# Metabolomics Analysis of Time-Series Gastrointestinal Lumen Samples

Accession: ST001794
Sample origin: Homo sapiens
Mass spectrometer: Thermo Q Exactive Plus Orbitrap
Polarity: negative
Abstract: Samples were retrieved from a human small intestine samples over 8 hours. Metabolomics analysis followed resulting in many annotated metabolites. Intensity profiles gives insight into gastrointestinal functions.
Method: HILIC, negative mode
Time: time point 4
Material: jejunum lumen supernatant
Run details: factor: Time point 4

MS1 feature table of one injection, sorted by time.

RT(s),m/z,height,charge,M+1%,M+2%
274,178.843,6.1e5,-,-,-
274,160.841,5.5e5,-,-,-
274,305.678,4.2e5,-,-,-
274,182.823,4.1e5,-,-,-
274,375.603,4.0e5,-,-,-
274,373.606,3.2e5,-,-,-
274,294.687,2.9e5,1,10,103
274,205.900,2.7e5,-,-,-
274,377.601,2.5e5,-,-,-
274,299.684,2.3e5,-,-,-
274,243.764,1.7e5,-,-,-
274,298.684,1.5e5,-,-,-
274,126.921,1.2e5,-,-,-
274,292.689,9.7e4,1,15,-
274,85.028,5.4e5,-,-,-
274,65.013,3.0e5,-,-,-
275,180.826,2.0e5,-,-,-
275,184.821,1.7e5,-,-,-
275,273.023,1.1e5,-,-,-
275,256.966,1.0e5,-,-,-
275,258.964,9.6e4,-,-,-
275,272.960,1.6e5,-,-,-
275,405.780,1.1e5,-,-,-
276,220.766,5.7e5,-,-,-
276,83.012,5.5e5,-,-,-
276,223.045,3.1e5,1,6,-
276,177.039,2.8e5,-,-,-
276,67.736,2.3e5,-,-,-
276,68.235,2.3e5,-,-,-
276,272.925,1.6e5,-,-,-
276,223.081,1.5e5,-,-,-
276,68.236,1.4e5,-,-,-
276,67.737,1.3e5,-,-,-
276,272.862,1.3e5,-,-,-
276,485.706,1.2e5,-,-,-
276,272.929,1.2e5,-,-,-
276,487.704,1.0e5,-,-,-
276,361.831,1.0e5,-,-,-
276,351.092,9.7e4,-,-,-
276,254.932,9.1e4,-,-,-
276,443.754,8.7e4,-,-,-
276,226.760,2.4e5,-,-,-
276,441.756,1.2e5,-,-,-
276,252.934,1.2e5,-,-,-
277,159.028,1.7e5,-,-,-
277,250.738,1.4e5,-,-,-
277,492.331,1.1e5,-,-,-
277,273.028,1.0e5,-,-,-
277,259.730,2.2e5,-,-,-
277,397.807,9.3e4,-,-,-
277,61.987,6.1e5,-,-,-
277,257.733,2.4e5,-,-,-
277,115.002,1.7e5,-,-,-
277,255.735,1.1e5,-,-,-
277,315.883,1.1e5,-,-,-
277,261.728,8.7e4,-,-,-
278,84.007,1.1e5,-,-,-
278,176.816,3.6e5,-,-,-
279,178.814,5.6e5,-,-,-
279,87.007,2.6e5,-,-,-
279,180.811,2.5e5,-,-,-
279,134.893,2.0e5,-,-,-
279,213.783,1.2e5,-,-,-
279,113.990,1.2e5,-,-,-
279,215.780,8.8e4,-,-,-
279,115.919,4.9e5,-,-,-
279,73.028,1.9e5,-,-,-
280,132.866,5.5e5,-,-,-
280,101.023,3.6e5,-,-,-
280,163.060,1.1e5,-,-,-
280,227.005,9.8e4,-,-,-
281,175.023,5.2e5,1,8,-
281,383.045,4.1e5,1,14,-
281,305.011,2.9e5,-,-,-
281,147.028,2.2e5,-,-,-
281,276.035,2.1e5,1,17,-
281,290.944,1.6e5,-,-,-
281,124.986,1.5e5,-,-,-
281,355.123,1.4e5,1,13,-
281,230.996,1.1e5,-,-,-
281,127.002,1.0e5,-,-,-
281,390.035,8.6e4,-,-,-
281,166.995,1.7e5,-,-,-
281,173.049,9.7e4,-,-,-
281,172.999,8.8e4,-,-,-
282,115.919,4.1e5,-,-,-
282,477.102,2.2e5,1,28,-
282,199.004,1.1e5,-,-,-
282,140.984,1.0e5,-,-,-
282,216.050,5.5e5,-,-,-
282,242.052,3.0e5,1,5,-
282,391.031,2.9e5,-,-,-
282,217.015,1.9e5,-,-,-
282,243.991,1.8e5,-,-,-
282,331.947,1.7e5,1,11,-
282,192.022,1.3e5,-,-,-
282,240.995,1.3e5,-,-,-
282,165.018,1.2e5,-,-,-
282,225.087,5.0e5,1,11,-
282,292.030,3.3e5,1,12,-
282,236.004,2.7e5,-,-,-
282,238.076,1.7e5,2,29,-
282,210.982,1.2e5,-,-,-
282,113.990,9.8e4,-,-,-
282,465.320,9.4e4,-,-,-
283,208.985,3.7e5,-,-,-
283,127.002,1.0e5,-,-,-
283,341.108,9.3e4,-,-,-
283,289.036,1.2e5,-,-,-
283,169.832,1.1e5,-,-,-
283,160.934,9.6e4,-,-,-
283,309.082,9.6e4,-,-,-
283,531.298,8.4e4,-,-,-
283,351.860,8.4e4,-,-,-
284,134.863,4.7e5,-,-,-
284,136.861,2.0e5,-,-,-
284,258.025,1.2e5,-,-,-
284,84.007,1.0e5,-,-,-
284,281.050,6.2e5,1,11,-
284,100.002,4.3e5,1,4,-
284,263.040,2.8e5,1,14,-
284,115.019,1.0e5,-,-,-
285,72.992,3.3e5,-,-,-
285,140.984,8.8e4,-,-,-
285,167.835,8.4e4,-,-,-
286,583.255,1.6e5,1,36,-
288,450.930,1.5e5,-,-,-
289,622.322,4.0e5,1,45,-
289,448.487,3.8e5,-,-,-
289,448.237,1.2e5,-,-,-
290,540.335,5.0e5,1,37,-
290,134.046,2.1e5,-,-,-
290,589.232,1.1e5,1,31,-
290,485.285,1.1e5,-,-,-
290,486.279,1.0e5,-,-,-
290,304.212,1.3e5,-,-,-
290,116.024,1.2e5,-,-,-
290,445.070,1.4e5,-,-,-
291,250.071,8.4e4,-,-,-
291,186.039,1.2e5,-,-,-
292,511.300,3.6e5,1,36,-
292,232.930,1.5e5,-,-,-
292,112.327,5.0e5,-,-,-
292,484.281,3.2e5,-,-,-
292,130.049,2.6e5,-,-,-
294,538.320,2.0e5,1,40,-
294,549.232,9.9e4,-,-,-
294,549.315,1.6e5,1,53,-
294,447.294,1.5e5,-,-,-
295,446.290,4.9e5,-,-,-
295,448.120,2.5e5,-,-,-
295,448.142,2.9e5,-,-,-
295,450.935,1.2e5,-,-,-
295,452.317,1.2e5,-,-,-
295,99.007,6.6e5,-,-,-
296,448.362,1.9e5,-,-,-
296,103.002,1.7e5,-,-,-
296,448.352,4.3e5,-,-,-
296,448.489,4.0e5,-,-,-
296,548.231,2.8e5,-,-,-
296,112.329,2.3e5,-,-,-
296,531.298,1.2e5,-,-,-
297,540.335,4.3e5,-,-,-
297,449.133,2.0e5,-,-,-
297,448.247,2.2e5,-,-,-
297,449.279,1.8e5,-,-,-
297,200.055,9.7e4,-,-,-
297,448.257,3.1e5,-,-,-
297,448.237,1.4e5,-,-,-
297,541.339,1.3e5,-,-,-
298,99.007,5.7e5,-,-,-
298,445.701,1.4e5,-,-,-
298,448.141,2.8e5,-,-,-
298,65.013,2.8e5,-,-,-
298,448.121,2.1e5,-,-,-
298,187.940,3.9e5,-,-,-
298,552.315,1.6e5,1,28,-
298,516.292,1.5e5,-,-,-
299,229.996,1.3e5,-,-,-
299,132.866,5.8e5,-,-,-
299,100.002,2.0e5,-,-,-
299,167.055,1.1e5,-,-,-
300,294.618,5.0e5,2,31,-
300,271.081,3.1e5,1,13,-
300,538.319,1.6e5,1,36,-
300,241.071,1.2e5,-,-,-
300,194.995,3.2e5,1,4,4
300,100.002,2.6e5,-,-,-
300,161.044,1.1e5,-,-,-
300,590.244,9.5e4,-,-,-
300,140.984,8.3e4,-,-,-
301,347.097,2.1e5,1,23,-
301,301.626,2.0e5,2,34,-
301,167.835,8.7e4,-,-,-
301,61.987,3.1e5,-,-,-
301,85.028,2.5e5,-,-,-
302,323.621,3.8e5,2,33,-
302,111.007,6.1e5,1,7,-
302,199.060,4.9e5,1,12,-
302,301.092,1.9e5,1,12,-
